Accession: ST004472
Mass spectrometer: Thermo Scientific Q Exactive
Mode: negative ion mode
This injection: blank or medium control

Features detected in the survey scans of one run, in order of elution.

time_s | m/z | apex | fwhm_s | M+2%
867 | 506.984 | 4.2e5 | 9 | -
867 | 450.979 | 3.0e5 | 12 | -
867 | 776.953 | 2.7e5 | 13 | -
867 | 547.944 | 2.6e5 | 11 | -
867 | 629.947 | 2.5e5 | 6 | -
867 | 672.942 | 2.4e5 | 18 | -
867 | 510.447 | 1.3e5 | 8 | -
867 | 663.463 | 1.3e5 | 10 | -
869 | 343.982 | 4.2e5 | 16 | -
869 | 938.896 | 4.0e5 | 10 | -
869 | 754.946 | 3.6e5 | 9 | -
869 | 672.969 | 3.5e5 | 8 | -
869 | 733.931 | 2.9e5 | 13 | -
869 | 480.967 | 2.7e5 | 8 | -
869 | 754.974 | 2.7e5 | 17 | -
869 | 681.941 | 2.6e5 | 8 | -
869 | 340.916 | 1.5e5 | 15 | -
869 | 592.939 | 1.4e5 | 9 | -
869 | 694.951 | 1.4e5 | 10 | -
869 | 469.948 | 1.4e5 | 16 | -
870 | 697.955 | 4.3e5 | 18 | -
870 | 664.970 | 4.3e5 | 19 | -
870 | 730.927 | 4.0e5 | 13 | -
870 | 532.981 | 3.9e5 | 19 | -
870 | 540.458 | 3.8e5 | 12 | -
870 | 322.000 | 3.4e5 | 24 | -
870 | 703.921 | 3.3e5 | 8 | -
870 | 488.983 | 3.3e5 | 15 | -
870 | 623.968 | 3.3e5 | 9 | -
870 | 656.953 | 3.3e5 | 12 | -
870 | 622.461 | 3.2e5 | 15 | -
870 | 529.985 | 3.2e5 | 9 | -
870 | 650.011 | 3.1e5 | 13 | -
870 | 541.964 | 2.9e5 | 13 | -
870 | 744.922 | 2.8e5 | 6 | -
870 | 499.457 | 2.7e5 | 10 | -
870 | 633.452 | 2.6e5 | 5 | -
870 | 726.936 | 1.5e5 | 9 | -
870 | 140.798 | 1.5e5 | 11 | -
870 | 812.931 | 1.5e5 | 11 | -
